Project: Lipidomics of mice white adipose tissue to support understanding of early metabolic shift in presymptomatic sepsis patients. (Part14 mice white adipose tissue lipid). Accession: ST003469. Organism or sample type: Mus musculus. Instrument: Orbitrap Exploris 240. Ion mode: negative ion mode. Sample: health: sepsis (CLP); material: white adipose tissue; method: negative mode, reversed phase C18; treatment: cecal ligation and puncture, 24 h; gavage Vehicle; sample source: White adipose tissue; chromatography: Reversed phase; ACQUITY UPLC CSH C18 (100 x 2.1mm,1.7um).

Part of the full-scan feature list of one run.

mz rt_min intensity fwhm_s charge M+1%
241.056 4.79 4.8e6 5 - -
202.079 4.79 4.1e6 5 1 10
224.027 4.79 2.3e6 5 1 10
829.193 4.79 2.0e6 5 1 60
225.025 4.79 1.7e6 5 - -
876.158 4.80 3.4e6 8 - -
820.186 4.80 1.7e6 5 1 70
203.087 4.80 1.1e6 6 - -
902.113 4.81 4.4e6 7 1 76
892.084 4.82 6.5e6 9 1 81
884.053 4.84 7.1e6 10 1 64
882.055 4.84 6.1e6 10 1 75
789.144 4.96 6.5e6 5 1 66
671.099 4.96 4.4e6 5 1 60
743.139 4.96 4.1e6 5 1 67
916.007 4.96 3.7e6 5 1 65
905.113 4.96 2.1e6 5 1 70
924.037 4.96 1.9e6 5 1 75
905.978 4.96 1.3e6 5 1 59
914.009 4.97 3.0e6 5 1 77
714.054 5.19 4.2e6 6 1 53
695.130 5.19 3.8e6 5 1 55
704.026 5.19 3.4e6 6 1 51
724.083 5.19 1.5e6 5 1 59
708.021 5.19 1.2e6 6 1 39
878.032 5.33 8.2e6 5 1 74
870.001 5.33 5.4e6 5 1 63
868.003 5.33 4.9e6 5 1 66
779.115 5.33 3.7e6 5 1 69
859.109 5.33 3.4e6 6 1 75
202.079 5.33 1.8e6 6 1 12
743.139 5.34 2.4e7 5 1 71
857.132 5.34 4.5e6 6 1 72
806.134 5.34 3.5e6 5 1 72
888.061 5.34 2.5e6 6 1 76
745.550 5.36 1.1e6 7 1 47
824.068 5.45 3.1e6 6 1 52
822.070 5.45 2.8e6 6 1 63
813.175 5.45 2.5e6 5 1 65
832.099 5.45 1.9e6 6 1 62
893.155 5.45 1.4e6 5 1 80
814.039 5.45 1.1e6 6 1 50
888.061 5.58 1.5e6 6 1 75
743.139 5.59 3.8e6 5 1 64
878.032 5.59 3.6e6 5 1 74
870.001 5.59 1.8e6 5 1 62
859.105 5.59 1.8e6 5 1 74
868.003 5.59 1.5e6 5 1 78
857.518 5.59 1.5e6 5 1 48
883.533 5.76 1.2e6 6 1 53
840.009 5.78 1.1e6 6 1 53
893.155 5.88 1.7e6 7 1 89
1028.049 5.88 1.4e6 5 1 86
779.116 6.01 1.2e6 6 1 67
878.032 6.02 3.4e6 6 1 72
789.144 6.02 3.4e6 6 1 71
743.139 6.02 3.2e6 6 1 72
870.001 6.02 3.0e6 6 1 66
868.003 6.02 2.7e6 6 1 73
857.132 6.02 2.3e6 6 1 69
859.105 6.02 2.1e6 6 1 79
206.973 6.07 1.9e6 79 - -
856.040 6.12 1.3e6 4 1 57
845.146 6.12 1.3e6 4 1 57
854.042 6.12 1.2e6 4 1 69
864.071 6.12 1.1e6 4 1 72
797.165 6.13 1.9e6 5 - -
798.166 6.13 1.6e6 5 1 61
729.178 6.15 1.8e7 5 1 67
970.099 6.16 2.5e6 10 1 48
850.560 6.16 2.4e6 7 1 43
521.082 6.16 2.4e6 6 1 46
611.133 6.16 1.8e6 6 - -
612.133 6.16 1.2e6 5 - -
202.079 6.18 3.3e6 8 1 13
867.186 6.19 5.6e6 7 1 78
894.205 6.19 2.2e6 7 1 74
877.215 6.21 5.2e7 6 1 84
239.060 6.21 3.0e7 6 - -
313.078 6.21 1.4e7 6 1 20
223.028 6.21 1.2e7 6 - -
947.178 6.21 9.6e6 10 1 83
967.104 6.21 5.1e6 11 - -
240.059 6.21 4.0e6 5 1 8
976.132 6.21 3.9e6 10 1 75
241.056 6.21 2.8e6 6 - -
224.027 6.21 1.6e6 6 1 12
225.025 6.21 1.5e6 5 - -
297.047 6.21 1.4e6 6 1 27
387.097 6.21 1.3e6 6 1 38
903.212 6.21 1.3e6 7 1 90
203.087 6.21 1.1e6 8 - -
968.101 6.24 5.9e6 11 1 65
958.072 6.25 6.6e6 12 1 68
966.103 6.25 6.1e6 10 - -
956.074 6.25 5.5e6 12 1 75
808.037 6.35 5.9e6 6 1 73
729.178 6.36 3.3e7 6 1 66
593.122 6.36 1.4e7 6 1 54
818.066 6.36 8.3e6 6 1 64
719.149 6.36 6.1e6 7 1 66
799.142 6.36 4.4e6 6 1 76
746.168 6.36 3.2e6 7 1 61
797.165 6.37 7.0e6 7 1 68
683.172 6.37 6.0e6 6 1 65
828.094 6.37 2.5e6 7 1 68
521.083 6.37 1.1e6 5 1 49
826.560 6.41 7.7e6 7 1 52
206.973 6.42 2.5e6 13 - -
818.066 6.58 2.1e7 6 1 69
808.037 6.58 1.1e7 6 1 70
810.034 6.59 1.3e7 6 1 57
202.079 6.59 4.5e6 7 1 12
729.177 6.59 1.7e6 8 1 66
816.070 6.59 1.3e6 7 1 66
799.138 6.60 1.3e7 7 1 64
828.094 6.60 1.2e7 8 1 67
719.149 6.60 8.2e6 7 1 64
746.168 6.60 5.0e6 7 1 66
755.174 6.60 1.8e6 6 1 62
773.068 6.60 1.1e6 6 1 73
797.165 6.61 6.2e6 8 1 56
203.087 6.61 1.4e6 8 - -
593.122 6.62 1.1e8 7 1 56
683.172 6.63 1.9e7 7 1 60
639.128 6.63 3.7e6 6 1 60
740.546 6.63 1.8e6 7 1 46
546.189 6.70 7.0e6 6 1 32
550.183 6.70 2.1e6 6 1 30
600.225 6.72 1.3e6 5 1 42
556.218 6.73 2.6e6 6 1 33
591.329 6.73 1.4e6 6 1 36
206.973 6.74 6.7e6 16 1 5
249.978 6.74 1.1e6 11 1 5
877.523 6.80 1.1e6 8 1 52
815.553 6.83 2.1e6 8 1 46
747.565 6.84 2.4e7 7 1 46
738.507 6.88 2.7e6 8 1 45
893.155 6.88 1.6e6 11 - -
894.156 6.88 1.5e6 11 1 85
850.560 6.89 4.1e6 8 1 52
782.637 7.07 1.3e6 8 1 46
834.528 7.15 9.6e6 9 1 53
887.193 7.22 2.6e6 7 1 75
906.118 7.22 2.0e6 7 1 73
896.089 7.23 2.4e6 6 1 70
776.544 7.24 1.5e6 12 1 44
720.222 7.24 1.3e6 8 1 49
885.549 7.35 1.7e7 8 1 52
762.507 7.40 3.7e6 8 1 50
826.560 7.41 2.3e7 9 1 49
894.547 7.42 1.7e6 9 1 54
932.105 7.57 5.0e6 7 1 76
947.181 7.57 4.0e6 6 1 85
922.076 7.57 2.0e6 5 1 82
869.165 7.58 3.5e6 7 1 81
896.185 7.58 2.3e6 6 1 77
903.153 7.58 1.9e6 6 1 79
749.581 7.59 2.9e6 8 1 49
833.189 7.61 2.9e6 8 1 80
202.079 7.61 1.5e6 15 1 14
743.139 7.62 3.3e7 8 1 70
852.575 7.62 4.6e6 10 1 53
788.523 7.62 3.0e6 9 1 61
817.155 7.62 1.9e6 6 1 79
789.144 7.62 1.9e6 7 1 70
727.108 7.62 1.1e6 6 - -
580.495 7.63 2.4e6 6 1 41
648.482 7.63 1.1e6 5 1 39
803.196 7.66 2.3e6 6 1 71
810.528 7.67 5.9e6 10 1 47
667.141 7.70 1.8e7 7 1 66
595.101 7.70 5.0e6 7 1 51
713.146 7.70 1.4e6 6 1 64
802.560 7.71 3.9e7 9 1 48
902.113 7.71 2.6e6 9 1 73
870.547 7.71 2.6e6 10 1 50
932.518 7.71 1.4e6 10 1 49
904.111 7.74 1.6e6 9 1 54
600.244 7.92 1.7e6 9 1 34
743.139 7.93 2.3e6 8 1 74
893.155 7.93 1.1e6 7 1 81
896.563 7.94 1.1e6 12 1 48
610.273 7.95 1.2e6 9 1 40
828.575 7.96 1.3e7 12 1 50
786.528 7.96 5.4e6 10 1 48
738.507 7.98 4.1e6 9 1 46
1050.151 8.05 3.8e6 16 1 85
1042.120 8.06 6.3e6 14 1 73
1041.122 8.06 5.5e6 14 - -
1024.196 8.09 3.8e6 12 - -
1021.197 8.10 8.3e6 12 1 89
941.205 8.10 3.7e6 8 1 84
943.203 8.11 4.2e6 8 1 69
202.079 8.11 2.1e6 17 - -
968.223 8.11 2.0e6 8 1 86
240.058 8.11 1.2e6 8 1 10
951.234 8.12 3.7e7 8 1 90
313.078 8.12 1.3e7 8 1 24
239.060 8.12 9.2e6 8 - -
